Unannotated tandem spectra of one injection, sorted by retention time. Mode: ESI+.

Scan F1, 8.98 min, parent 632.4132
<mz>182.089 227.126 236.107 251.094 264.213 301.209 308.157 348.140 370.195 460.268 461.264 520.289 524.107 572.390 575.356 629.404 630.397 632.412</mz>
<rel_int>11 17 11 12 11 23 22 22 12 15 16 14 13 12 15 22 24 100</rel_int>

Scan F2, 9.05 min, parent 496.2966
<mz>107.087 109.100 112.087 131.088 135.115 181.082 188.029 193.112 233.154 248.276 285.170 287.238 339.186 390.292 391.306 455.319 493.420 496.295</mz>
<rel_int>6 7 8 7 7 6 6 6 8 7 6 7 8 10 10 7 7 100</rel_int>

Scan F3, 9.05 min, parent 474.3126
<mz>98.101 148.074 174.044 197.122 250.060 251.083 306.125 307.129 331.190 344.213 362.189 363.187 368.324 411.250 418.271 454.395 471.361 472.323</mz>
<rel_int>15 13 12 12 51 16 55 14 12 15 100 29 15 16 14 12 12 12</rel_int>

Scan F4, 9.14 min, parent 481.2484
<mz>85.107 125.061 125.092 145.106 171.075 206.117 235.051 253.117 275.083 285.015 323.201 326.275 346.007 349.135 367.279 417.031 479.325 481.248</mz>
<rel_int>14 8 7 7 9 9 7 14 16 7 7 7 8 8 9 7 11 100</rel_int>

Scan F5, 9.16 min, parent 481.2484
<mz>129.101 134.100 171.117 227.124 251.128 275.073 275.119 291.091 293.086 305.295 326.281 347.180 383.173 405.201 437.321 465.312 479.315 481.245</mz>
<rel_int>8 12 8 7 9 15 9 8 8 9 8 8 9 8 8 8 8 100</rel_int>

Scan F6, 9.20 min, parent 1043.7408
<mz>304.104 309.183 322.804 378.309 381.291 382.333 383.220 484.379 496.329 561.056 565.103 572.380 685.434 686.438 686.553 687.463 688.615 898.448</mz>
<rel_int>11 11 11 13 14 11 10 12 15 11 11 11 100 40 12 21 11 11</rel_int>

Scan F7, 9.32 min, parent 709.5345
<mz>86.099 95.089 121.064 184.073 235.104 285.136 340.317 341.320 383.174 383.325 389.217 495.264 522.971 551.331 649.461 663.439 664.457 709.534</mz>
<rel_int>15 19 14 100 20 15 48 15 15 17 15 23 16 20 15 18 18 21</rel_int>

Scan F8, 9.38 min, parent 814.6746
<mz>184.074 185.076 252.269 264.263 265.274 265.993 367.130 495.369 577.518 586.862 604.600 616.608 618.611 634.610 635.611 811.675 812.564 812.638</mz>
<rel_int>100 9 13 36 10 9 11 10 11 11 10 19 15 17 15 9 10 12</rel_int>

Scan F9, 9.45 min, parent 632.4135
<mz>124.087 137.100 141.097 242.283 244.134 264.271 293.172 308.150 317.204 325.166 377.200 458.263 460.275 516.320 572.398 601.836 629.500 632.410</mz>
<rel_int>17 17 18 16 37 32 24 23 16 17 16 17 17 23 28 16 16 100</rel_int>

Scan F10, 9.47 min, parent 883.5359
<mz>137.049 184.083 203.120 283.023 283.056 293.205 471.240 521.512 527.296 528.298 549.489 551.500 564.237 603.544 604.529 607.830 685.318 883.531</mz>
<rel_int>15 13 13 17 15 13 14 13 17 13 31 24 13 14 16 13 15 100</rel_int>

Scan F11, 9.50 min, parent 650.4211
<mz>61.939 97.068 187.126 241.106 242.290 260.174 264.268 265.271 282.282 302.319 431.318 456.288 568.422 590.393 632.636 647.398 647.440 650.425</mz>
<rel_int>14 13 13 13 20 13 100 19 16 15 13 14 20 22 15 17 13 24</rel_int>

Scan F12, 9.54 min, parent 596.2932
<mz>82.946 98.983 115.094 128.074 131.051 179.150 196.099 223.137 309.368 310.313 311.315 312.325 327.336 339.340 424.423 497.285 537.300 596.293</mz>
<rel_int>7 6 8 7 6 6 6 6 6 8 13 11 8 6 7 10 6 100</rel_int>

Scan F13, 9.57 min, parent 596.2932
<mz>89.062 102.056 103.079 115.085 123.058 133.089 162.081 221.153 234.114 261.157 307.103 309.120 310.318 347.140 411.379 487.316 497.282 596.291</mz>
<rel_int>14 11 11 11 11 14 11 11 15 12 12 11 24 11 13 11 14 100</rel_int>

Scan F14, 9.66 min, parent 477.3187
<mz>111.111 133.103 153.055 155.045 158.100 162.124 225.051 236.129 241.174 253.064 277.283 307.106 311.293 312.299 365.191 366.200 437.346 477.317</mz>
<rel_int>10 10 41 11 9 11 10 10 14 16 10 12 26 13 45 15 10 100</rel_int>

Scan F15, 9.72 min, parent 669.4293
<mz>87.046 145.085 200.120 203.128 229.144 264.269 265.269 282.284 630.614 631.611 648.623 650.655 666.405 666.489 667.455 667.513 667.600 669.422</mz>
<rel_int>42 27 35 30 49 43 23 31 37 32 34 24 28 26 64 34 26 100</rel_int>

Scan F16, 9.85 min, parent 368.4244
<mz>82.034 107.083 119.088 127.041 133.100 140.015 143.087 168.053 173.138 182.060 183.187 184.077 239.187 265.276 269.262 324.330 366.316 368.426</mz>
<rel_int>11 14 15 13 13 15 18 11 11 12 11 25 12 14 11 13 12 100</rel_int>

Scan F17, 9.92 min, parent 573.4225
<mz>81.072 130.045 133.100 166.107 177.086 219.106 223.170 241.069 247.105 248.088 249.098 266.134 349.177 359.227 360.227 461.296 571.422 573.426</mz>
<rel_int>19 16 16 19 24 30 16 28 36 47 23 21 20 18 24 32 20 100</rel_int>

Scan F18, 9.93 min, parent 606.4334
<mz>189.126 190.121 217.123 235.134 258.152 263.129 264.276 276.160 277.162 322.164 336.182 337.186 434.289 448.310 494.307 603.413 604.578 606.436</mz>
<rel_int>20 41 56 36 70 19 23 100 34 53 41 22 20 20 22 21 28 47</rel_int>

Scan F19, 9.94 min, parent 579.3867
<mz>97.100 128.134 152.097 176.149 187.104 219.180 231.823 251.125 252.204 264.265 271.049 283.290 339.285 407.297 467.256 577.378 577.430 579.386</mz>
<rel_int>10 10 10 14 11 11 29 10 10 15 11 10 10 12 17 14 22 100</rel_int>

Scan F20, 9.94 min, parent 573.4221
<mz>158.162 179.030 187.112 195.062 197.080 221.048 241.071 248.088 260.158 266.138 297.130 314.279 331.233 359.230 377.193 405.153 571.438 573.425</mz>
<rel_int>15 17 15 28 16 25 22 29 16 25 16 18 25 19 20 16 18 100</rel_int>

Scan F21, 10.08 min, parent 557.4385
<mz>91.063 137.097 155.015 190.162 196.071 208.064 250.049 313.198 335.018 371.247 440.219 457.289 467.153 501.382 555.435 555.523 555.601 557.438</mz>
<rel_int>6 6 8 6 6 5 5 6 6 5 5 5 5 5 5 5 5 100</rel_int>

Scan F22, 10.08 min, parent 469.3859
<mz>97.103 101.069 121.105 123.121 126.090 127.074 156.131 234.159 242.088 273.164 293.150 311.284 369.360 370.287 408.802 427.725 434.341 469.388</mz>
<rel_int>8 5 6 6 6 6 6 6 5 5 5 5 6 8 5 5 5 100</rel_int>

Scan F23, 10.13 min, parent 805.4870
<mz>163.110 184.074 247.115 267.122 311.114 415.175 416.179 417.190 471.238 472.237 527.298 528.301 563.231 581.232 619.299 731.416 732.409 803.537</mz>
<rel_int>11 100 18 12 10 45 30 13 67 22 45 22 21 19 16 11 10 10</rel_int>

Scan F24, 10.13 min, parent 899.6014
<mz>184.079 200.127 205.130 219.174 220.984 221.176 221.904 229.143 395.176 423.227 538.392 542.333 674.112 722.414 740.526 796.590 897.577 899.605</mz>
<rel_int>13 28 15 47 15 15 13 15 14 12 13 12 13 17 14 14 13 100</rel_int>

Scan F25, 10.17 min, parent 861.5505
<mz>83.047 268.169 374.310 415.178 416.175 416.223 471.238 472.234 527.302 529.305 563.236 581.228 638.315 675.354 799.516 801.541 858.529 861.551</mz>
<rel_int>17 16 17 87 22 17 40 16 66 16 29 18 18 25 24 18 18 100</rel_int>

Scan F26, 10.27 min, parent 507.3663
<mz>56.906 97.066 107.083 197.147 204.104 256.264 365.224 369.186 371.163 393.226 394.221 395.239 415.327 453.311 504.288 505.295 505.348 507.363</mz>
<rel_int>13 14 15 15 14 9 10 13 10 17 15 24 14 9 15 13 13 100</rel_int>

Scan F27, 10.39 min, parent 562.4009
<mz>197.150 264.272 281.296 282.281 299.308 307.109 309.323 310.310 327.336 363.174 373.195 420.237 429.265 476.311 515.315 517.403 559.519 560.513</mz>
<rel_int>12 14 34 94 20 20 15 100 30 55 13 16 14 19 12 12 30 21</rel_int>

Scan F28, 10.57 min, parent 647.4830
<mz>215.161 250.251 252.269 262.252 263.255 264.268 264.905 282.279 335.221 336.215 391.247 588.433 589.460 644.470 644.593 645.371 645.620 647.482</mz>
<rel_int>10 15 16 27 10 52 12 26 16 17 27 11 13 10 15 50 13 100</rel_int>

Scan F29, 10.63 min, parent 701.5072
<mz>117.090 125.003 184.074 185.077 188.071 223.099 264.272 322.226 336.183 487.335 516.472 590.384 698.471 699.460 699.506 699.562 699.955 701.505</mz>
<rel_int>9 6 100 10 5 5 10 5 5 5 5 6 7 9 8 5 5 45</rel_int>

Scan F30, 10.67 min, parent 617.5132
<mz>109.100 110.105 115.087 117.070 249.032 264.275 269.109 339.290 342.273 343.278 361.236 475.984 540.005 614.548 615.425 615.516 615.588 617.508</mz>
<rel_int>25 31 36 31 25 26 26 25 34 25 27 26 50 41 39 27 46 100</rel_int>

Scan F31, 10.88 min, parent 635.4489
<mz>87.044 109.106 139.076 250.252 264.268 264.310 265.273 282.283 311.196 354.392 409.177 520.468 521.315 523.320 600.617 632.619 633.431 635.448</mz>
<rel_int>9 8 8 13 66 8 15 9 9 10 11 8 27 30 10 13 49 100</rel_int>

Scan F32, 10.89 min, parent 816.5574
<mz>117.089 139.071 263.091 264.274 283.116 287.184 293.172 313.089 325.126 556.367 616.638 617.515 658.468 755.527 756.535 814.539 815.054 816.554</mz>
<rel_int>15 16 21 16 20 18 18 23 14 16 14 17 14 18 15 25 20 100</rel_int>

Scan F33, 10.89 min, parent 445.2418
<mz>95.083 105.072 109.027 139.120 149.022 154.059 162.134 186.099 257.105 321.128 341.190 343.195 368.171 399.229 408.143 429.384 443.390 445.239</mz>
<rel_int>13 16 16 13 38 16 11 11 13 13 14 14 12 38 10 11 11 100</rel_int>

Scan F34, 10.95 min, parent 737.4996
<mz>164.011 184.074 207.065 209.121 221.085 239.090 269.258 270.104 282.277 412.238 577.524 597.487 624.381 733.486 734.530 735.443 735.496 737.501</mz>
<rel_int>67 26 15 14 15 23 17 15 15 16 15 23 21 48 28 57 100 25</rel_int>

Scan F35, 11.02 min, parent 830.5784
<mz>81.074 147.047 175.132 186.132 203.127 279.122 309.676 359.221 439.244 477.217 630.618 693.533 755.497 755.535 765.493 811.573 828.557 830.575</mz>
<rel_int>9 8 7 9 13 7 9 7 7 11 8 9 10 8 9 9 25 100</rel_int>

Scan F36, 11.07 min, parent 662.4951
<mz>72.086 145.082 262.252 264.272 280.278 282.276 308.181 319.307 339.160 361.421 420.300 439.202 496.275 506.380 550.373 659.614 660.478 662.490</mz>
<rel_int>11 11 13 11 13 24 18 11 11 11 14 11 11 15 26 14 17 100</rel_int>

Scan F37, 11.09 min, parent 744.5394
<mz>99.120 114.914 135.126 164.011 168.006 184.074 203.162 310.299 376.209 579.523 603.531 605.550 618.520 632.412 701.411 740.531 742.512 744.539</mz>
<rel_int>10 10 11 13 10 24 11 11 10 10 18 19 21 13 11 11 13 100</rel_int>

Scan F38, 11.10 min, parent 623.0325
<mz>264.269 268.300 289.945 351.963 353.954 413.977 414.965 415.971 429.306 434.967 455.980 475.996 477.991 540.005 558.015 559.031 620.374 623.032</mz>
<rel_int>26 20 19 33 22 19 26 22 18 19 34 22 41 97 28 20 31 100</rel_int>

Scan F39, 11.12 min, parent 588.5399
<mz>132.988 141.130 159.129 193.859 199.134 205.241 242.281 247.213 281.299 393.357 424.341 429.257 434.420 463.059 558.024 586.593 586.761 588.548</mz>
<rel_int>13 15 13 12 13 14 12 12 11 12 12 15 14 13 19 14 12 100</rel_int>

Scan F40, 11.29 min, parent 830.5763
<mz>97.117 101.071 119.012 200.119 233.175 279.169 299.064 306.177 314.127 330.153 334.160 355.141 359.273 372.206 451.189 762.505 826.601 830.568</mz>
<rel_int>15 16 14 14 18 15 15 14 17 15 22 14 19 15 15 25 20 100</rel_int>

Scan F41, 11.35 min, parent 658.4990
<mz>225.074 274.194 308.205 311.301 373.234 432.233 434.246 440.315 544.359 545.365 546.376 547.380 549.331 591.499 597.805 655.491 656.487 658.504</mz>
<rel_int>29 15 15 15 16 27 21 15 39 34 15 29 19 21 15 34 100 76</rel_int>

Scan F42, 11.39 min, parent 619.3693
<mz>125.998 264.268 283.176 331.960 333.948 393.961 415.967 455.988 457.328 457.975 475.996 477.984 479.862 540.004 616.505 616.578 617.578 619.363</mz>
<rel_int>19 29 19 27 25 35 30 26 19 25 24 19 20 100 21 20 26 61</rel_int>

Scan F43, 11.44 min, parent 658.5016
<mz>189.073 223.096 225.075 317.207 322.128 416.240 434.253 435.255 489.327 544.366 545.364 546.378 547.378 588.546 601.437 655.491 656.489 658.502</mz>
<rel_int>4 6 18 6 4 4 9 6 5 7 4 23 14 4 4 8 15 100</rel_int>

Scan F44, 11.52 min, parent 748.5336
<mz>184.076 190.162 265.257 292.181 308.150 320.146 443.297 554.400 605.555 606.558 638.058 666.528 688.516 689.532 702.398 703.409 746.556 748.527</mz>
<rel_int>20 10 11 10 16 11 11 11 23 11 16 17 18 12 18 17 11 100</rel_int>

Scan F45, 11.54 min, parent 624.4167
<mz>264.265 313.272 331.952 383.140 439.205 440.214 475.987 477.994 495.264 496.270 540.009 541.011 551.334 552.333 558.014 607.391 608.399 622.026</mz>
<rel_int>12 9 10 8 24 8 13 11 33 19 22 10 14 19 8 10 10 100</rel_int>

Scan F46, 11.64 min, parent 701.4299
<mz>117.090 155.013 157.122 184.074 242.268 311.298 359.202 419.360 428.310 459.153 567.313 573.470 681.459 697.628 698.442 698.604 699.589 701.430</mz>
<rel_int>9 7 16 25 9 7 7 7 8 7 7 7 11 10 7 8 11 100</rel_int>

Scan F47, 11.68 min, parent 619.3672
<mz>252.267 262.258 264.270 265.263 282.327 289.950 291.940 372.970 393.967 455.983 475.992 476.033 477.992 540.005 558.019 574.369 617.506 619.364</mz>
<rel_int>31 21 44 32 23 21 21 24 46 31 30 38 56 100 34 24 24 85</rel_int>

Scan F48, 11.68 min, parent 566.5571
<mz>109.102 116.072 181.053 250.282 251.255 252.272 264.270 265.275 267.289 282.279 283.291 309.330 310.312 311.307 327.256 327.335 354.299 562.504</mz>
<rel_int>14 15 13 16 13 16 100 28 17 34 19 17 32 23 14 29 13 15</rel_int>

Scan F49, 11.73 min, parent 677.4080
<mz>107.054 123.040 184.071 189.160 240.101 262.249 278.280 292.307 471.213 524.585 532.363 565.297 568.321 606.414 633.606 663.426 674.428 677.405</mz>
<rel_int>12 12 14 13 12 15 12 12 12 14 12 16 13 11 13 12 13 100</rel_int>

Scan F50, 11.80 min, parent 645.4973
<mz>245.163 252.270 262.257 264.274 281.109 337.230 344.246 474.308 475.317 505.365 530.333 531.380 576.498 577.508 598.709 608.421 609.431 643.376</mz>
<rel_int>4 4 8 7 4 4 5 9 6 4 4 4 9 11 4 100 7 4</rel_int>

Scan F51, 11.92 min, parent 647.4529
<mz>191.170 262.252 263.255 264.270 322.244 479.278 535.333 536.347 576.491 577.503 591.393 592.399 608.419 609.427 644.385 644.597 645.525 647.446</mz>
<rel_int>15 13 17 28 14 27 38 14 18 14 29 20 100 21 16 14 17 42</rel_int>

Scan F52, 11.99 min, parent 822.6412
<mz>101.057 145.092 146.980 177.121 184.074 206.942 298.182 338.286 389.342 395.196 532.858 649.461 756.560 801.024 818.526 819.504 819.559 822.645</mz>
<rel_int>10 8 8 11 10 8 8 8 9 8 8 8 9 9 8 9 9 100</rel_int>

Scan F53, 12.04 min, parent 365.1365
<mz>108.033 117.073 120.075 135.004 149.109 149.130 158.961 161.096 237.111 269.089 312.113 317.133 320.256 333.136 347.174 349.158 351.890 365.134</mz>
<rel_int>71 73 70 62 98 97 79 100 68 87 100 75 95 60 60 67 70 71</rel_int>

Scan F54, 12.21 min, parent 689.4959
<mz>107.073 118.090 120.965 154.084 227.198 322.651 410.980 453.049 465.242 531.332 549.491 577.363 578.367 579.470 634.433 660.792 686.441 689.499</mz>
<rel_int>14 13 20 13 19 12 12 13 12 12 17 19 12 12 13 13 18 100</rel_int>

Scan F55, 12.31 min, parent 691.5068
<mz>125.006 135.112 161.017 171.101 241.069 339.332 372.152 449.244 476.301 551.503 577.367 578.378 579.385 580.404 621.529 635.729 689.494 691.510</mz>
<rel_int>9 12 9 10 14 11 10 9 10 10 26 11 22 12 12 11 52 100</rel_int>

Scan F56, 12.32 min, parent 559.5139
<mz>90.978 115.076 123.046 124.087 136.050 251.130 326.953 394.146 424.963 473.265 498.133 515.319 519.367 519.453 542.542 556.595 557.599 559.521</mz>
<rel_int>19 18 19 18 17 16 16 16 17 16 19 20 16 16 17 24 16 100</rel_int>

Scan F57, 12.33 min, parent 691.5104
<mz>96.088 145.106 264.270 282.324 291.217 368.369 465.246 467.259 522.597 549.493 567.312 577.368 579.381 580.405 621.545 689.429 689.496 691.511</mz>
<rel_int>8 7 8 7 7 8 9 7 7 9 14 11 30 11 11 22 47 100</rel_int>

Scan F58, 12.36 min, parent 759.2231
<mz>149.043 184.073 207.028 221.084 225.044 239.093 281.050 299.062 300.060 355.069 359.027 360.030 415.041 416.032 429.088 430.091 504.111 757.566</mz>
<rel_int>31 66 16 26 16 30 25 100 29 28 29 22 21 17 36 17 19 24</rel_int>

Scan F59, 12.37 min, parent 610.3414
<mz>87.044 133.083 173.151 203.128 241.156 261.175 265.271 266.289 282.281 323.287 323.337 336.318 341.281 566.447 607.512 607.595 608.577 610.343</mz>
<rel_int>35 33 32 33 34 32 39 43 39 35 34 31 35 40 40 43 39 100</rel_int>

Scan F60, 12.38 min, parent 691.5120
<mz>107.965 227.174 247.116 265.239 298.134 320.182 341.019 551.497 552.493 577.374 577.453 579.385 579.475 619.519 689.450 689.498 689.571 691.513</mz>
<rel_int>9 9 8 10 8 9 9 16 12 18 11 20 9 9 12 79 10 100</rel_int>

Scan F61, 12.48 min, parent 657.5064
<mz>139.071 158.958 216.975 266.273 278.990 317.204 373.234 395.236 399.373 437.188 449.224 499.399 503.245 590.511 618.477 623.311 655.560 657.506</mz>
<rel_int>14 16 15 16 13 30 27 21 15 15 15 14 14 16 16 13 18 100</rel_int>

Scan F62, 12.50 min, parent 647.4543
<mz>175.135 195.112 203.121 233.174 252.269 264.269 281.106 291.219 417.238 452.292 535.337 535.385 536.336 563.385 591.388 592.397 592.436 645.554</mz>
<rel_int>15 14 14 16 14 24 14 13 13 13 100 17 37 13 26 14 28 16</rel_int>

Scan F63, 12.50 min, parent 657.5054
<mz>106.968 119.953 170.164 265.181 278.217 317.208 317.881 318.216 321.242 332.995 366.172 373.235 532.505 569.332 590.596 655.061 655.600 657.505</mz>
<rel_int>16 14 15 17 13 27 14 18 16 14 17 22 15 14 15 15 14 100</rel_int>

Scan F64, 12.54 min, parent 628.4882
<mz>90.978 133.103 149.884 203.185 209.190 245.117 308.285 373.203 411.161 497.322 548.308 560.364 560.500 561.503 562.505 610.567 625.382 626.409</mz>
<rel_int>5 6 5 6 5 5 5 5 5 5 5 5 100 41 12 5 5 5</rel_int>

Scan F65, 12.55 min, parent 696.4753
<mz>87.043 172.101 173.083 175.132 284.834 293.130 297.142 311.287 380.330 524.649 525.370 552.507 560.502 561.505 562.515 694.386 694.619 694.713</mz>
<rel_int>9 8 9 14 8 8 8 7 7 8 8 10 100 26 12 8 10 8</rel_int>

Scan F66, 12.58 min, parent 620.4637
<mz>137.070 208.923 289.946 362.309 455.980 477.996 479.973 493.999 540.005 541.001 560.503 561.507 562.506 567.336 573.358 579.790 618.121 618.519</mz>
<rel_int>10 10 15 11 10 11 10 10 46 12 100 27 14 10 11 10 10 10</rel_int>

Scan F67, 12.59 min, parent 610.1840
<mz>147.069 149.046 167.054 221.085 239.095 241.093 266.998 281.047 285.008 299.062 300.064 355.071 356.069 357.066 415.041 416.035 418.994 420.018</mz>
<rel_int>13 17 16 18 56 12 12 11 39 38 22 100 38 13 27 13 44 13</rel_int>

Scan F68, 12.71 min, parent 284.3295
<mz>93.060 107.085 116.838 146.061 172.084 174.053 175.065 176.062 186.056 188.071 188.161 199.061 200.072 201.082 202.088 214.085 228.122 284.330</mz>
<rel_int>10 9 9 10 12 12 21 9 100 28 12 9 27 23 9 14 9 13</rel_int>

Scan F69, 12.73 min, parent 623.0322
<mz>115.070 115.085 133.091 289.949 353.951 371.965 413.992 415.964 477.991 498.289 505.423 537.398 540.011 558.024 620.366 620.501 620.596 623.031</mz>
<rel_int>22 52 25 28 21 33 22 29 24 24 23 24 92 35 38 27 24 100</rel_int>

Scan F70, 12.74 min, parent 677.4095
<mz>65.972 114.083 115.079 227.204 242.287 249.939 255.148 266.289 275.086 356.393 439.198 493.477 538.582 613.480 633.536 674.632 675.645 677.408</mz>
<rel_int>16 13 12 13 13 12 14 13 15 12 17 12 12 16 14 13 12 100</rel_int>

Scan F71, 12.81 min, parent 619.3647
<mz>88.078 137.070 329.098 333.952 393.968 403.146 409.135 415.972 477.979 515.324 537.394 540.009 541.015 558.026 574.364 617.467 617.507 619.369</mz>
<rel_int>40 29 27 29 48 32 44 36 40 31 45 95 42 48 33 30 51 100</rel_int>

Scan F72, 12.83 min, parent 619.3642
<mz>219.008 242.289 245.945 270.983 352.936 393.960 409.139 413.021 439.089 477.986 516.091 539.896 540.007 558.014 559.034 560.501 617.583 619.370</mz>
<rel_int>25 25 37 25 35 44 23 32 24 25 27 25 55 30 25 26 27 100</rel_int>

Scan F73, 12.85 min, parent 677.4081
<mz>184.074 190.168 263.148 276.129 282.284 307.229 339.321 419.315 495.267 537.396 538.400 552.326 591.431 607.390 663.449 664.457 675.001 677.405</mz>
<rel_int>14 18 16 19 16 19 16 15 27 33 35 28 16 38 23 14 16 100</rel_int>

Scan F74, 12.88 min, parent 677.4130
<mz>264.268 265.284 266.257 348.330 405.194 450.295 495.265 495.379 496.282 496.335 551.328 552.330 607.390 608.396 615.648 663.459 664.451 677.407</mz>
<rel_int>13 9 10 10 11 10 77 12 14 10 100 23 89 40 11 53 13 39</rel_int>

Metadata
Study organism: Homo sapiens
MS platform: maXis
Preparation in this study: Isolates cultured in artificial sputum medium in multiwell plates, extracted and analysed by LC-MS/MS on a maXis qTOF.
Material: culture
Medium: artificial sputum medium
Dataset: CF Strains ASM Media
Repository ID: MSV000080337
